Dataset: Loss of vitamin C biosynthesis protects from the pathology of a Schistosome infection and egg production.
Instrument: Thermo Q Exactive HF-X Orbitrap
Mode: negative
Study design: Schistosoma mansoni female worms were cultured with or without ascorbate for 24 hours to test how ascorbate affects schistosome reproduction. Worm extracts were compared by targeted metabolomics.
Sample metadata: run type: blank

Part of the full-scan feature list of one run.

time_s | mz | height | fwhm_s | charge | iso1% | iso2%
91 | 181.009 | 3.1e5 | 27 | - | - | -
91 | 284.259 | 2.2e5 | 18 | - | - | -
91 | 119.059 | 1.4e5 | 25 | - | - | -
93 | 124.040 | 9.9e5 | 26 | - | - | -
93 | 284.180 | 1.4e5 | 10 | - | - | -
94 | 255.201 | 2.1e5 | 8 | - | - | -
94 | 135.057 | 1.9e5 | 24 | - | - | -
94 | 283.228 | 1.8e5 | 11 | - | - | -
94 | 108.045 | 1.6e5 | 8 | - | - | -
94 | 129.083 | 1.0e5 | 15 | - | - | -
95 | 255.226 | 1.2e6 | 22 | - | - | -
95 | 158.970 | 1.4e5 | 6 | - | - | -
95 | 176.826 | 1.3e5 | 11 | - | - | -
96 | 170.833 | 1.5e6 | 24 | - | - | -
96 | 239.033 | 1.5e6 | 39 | - | - | -
96 | 113.024 | 1.2e6 | 26 | - | - | -
96 | 168.836 | 1.1e6 | 17 | - | - | -
96 | 133.006 | 1.1e6 | 23 | - | - | -
96 | 105.960 | 6.9e5 | 19 | - | - | -
96 | 172.830 | 6.2e5 | 26 | - | - | -
96 | 138.020 | 5.5e5 | 17 | - | - | -
96 | 132.868 | 5.2e5 | 30 | - | - | -
96 | 135.003 | 3.4e5 | 21 | - | - | -
96 | 174.829 | 3.3e5 | 18 | - | - | -
96 | 134.895 | 2.2e5 | 6 | - | - | -
96 | 159.030 | 1.8e5 | 9 | - | - | -
96 | 313.079 | 1.8e5 | 17 | - | - | -
96 | 134.866 | 1.7e5 | 21 | - | - | -
96 | 136.863 | 1.4e5 | 13 | - | - | -
96 | 136.040 | 1.4e5 | 8 | - | - | -
96 | 352.105 | 1.3e5 | 10 | - | - | -
96 | 136.019 | 1.2e5 | 22 | - | - | -
96 | 177.040 | 1.2e5 | 21 | - | - | -
96 | 156.005 | 1.1e5 | 7 | - | - | -
97 | 255.159 | 1.2e6 | 8 | 1 | 17 | -
97 | 172.832 | 3.1e5 | 15 | - | - | -
97 | 135.054 | 2.3e5 | 7 | - | - | -
97 | 214.189 | 2.1e5 | 39 | - | - | -
97 | 205.106 | 1.7e5 | 16 | - | - | -
97 | 124.004 | 1.4e5 | 19 | - | - | -
98 | 113.061 | 6.2e5 | 16 | - | - | -
98 | 242.007 | 1.3e5 | 15 | - | - | -
98 | 309.280 | 1.0e5 | 6 | - | - | -
99 | 135.042 | 6.9e5 | 28 | - | - | -
99 | 114.056 | 2.1e5 | 31 | - | - | -
99 | 246.981 | 1.6e5 | 26 | - | - | -
99 | 139.051 | 1.5e5 | 22 | - | - | -
99 | 180.067 | 1.2e5 | 15 | - | - | -
100 | 100.004 | 1.8e5 | 16 | - | - | -
100 | 158.989 | 1.8e5 | 43 | - | - | -
100 | 101.026 | 1.0e5 | 8 | - | - | -
100 | 234.158 | 1.0e5 | 6 | - | - | -
102 | 120.038 | 4.7e5 | 32 | 1 | 15 | -
102 | 220.887 | 1.8e5 | 31 | - | - | -
102 | 168.030 | 8.1e4 | 9 | - | - | -
103 | 147.030 | 2.5e5 | 25 | - | - | -
103 | 96.009 | 2.4e5 | 42 | - | - | -
103 | 77.812 | 6.1e4 | 8 | - | - | -
104 | 135.016 | 1.0e6 | 9 | - | - | -
104 | 157.994 | 9.3e4 | 10 | - | - | -
104 | 235.073 | 8.9e4 | 9 | - | - | -
104 | 153.067 | 7.5e4 | 9 | - | - | -
105 | 161.046 | 5.0e5 | 27 | - | - | -
105 | 140.035 | 2.6e5 | 6 | - | - | -
105 | 129.039 | 1.9e5 | 26 | - | - | -
105 | 169.993 | 1.7e5 | 64 | - | - | -
105 | 160.061 | 1.1e5 | 9 | - | - | -
105 | 72.009 | 1.0e5 | 9 | - | - | -
105 | 283.234 | 1.0e5 | 16 | - | - | -
105 | 238.911 | 9.5e4 | 10 | - | - | -
106 | 171.832 | 3.3e5 | 8 | - | - | -
106 | 255.262 | 1.7e5 | 19 | - | - | -
106 | 118.051 | 1.7e5 | 7 | - | - | -
106 | 163.051 | 1.1e5 | 9 | - | - | -
106 | 164.035 | 1.1e5 | 11 | - | - | -
106 | 173.830 | 9.6e4 | 9 | - | - | -
107 | 158.912 | 1.8e5 | 9 | - | - | -
108 | 167.837 | 1.1e6 | 7 | - | - | -
108 | 169.834 | 8.2e5 | 8 | - | - | -
108 | 112.052 | 5.2e5 | 52 | - | - | -
108 | 221.067 | 2.8e5 | 15 | - | - | -
108 | 110.941 | 1.4e5 | 10 | - | - | -
108 | 127.051 | 1.1e5 | 17 | - | - | -
108 | 309.280 | 1.1e5 | 6 | - | - | -
110 | 114.936 | 1.6e6 | 8 | - | - | -
110 | 283.255 | 8.2e5 | 10 | - | - | -
110 | 71.014 | 1.9e5 | 27 | - | - | -
110 | 92.928 | 1.7e5 | 19 | - | - | -
110 | 302.891 | 1.7e5 | 19 | - | - | -
110 | 146.966 | 1.5e5 | 25 | - | - | -
110 | 99.047 | 1.0e5 | 13 | - | - | -
110 | 137.996 | 9.5e4 | 8 | - | - | -
111 | 204.913 | 3.4e5 | 14 | - | - | -
111 | 116.972 | 2.7e5 | 24 | - | - | -
111 | 204.971 | 2.1e5 | 35 | - | - | -
111 | 286.917 | 1.5e5 | 23 | - | - | -
112 | 207.051 | 6.0e5 | 38 | - | - | -
112 | 246.057 | 4.6e5 | 14 | - | - | -
112 | 96.970 | 4.5e5 | 10 | - | - | -
112 | 192.958 | 2.8e5 | 20 | - | - | -
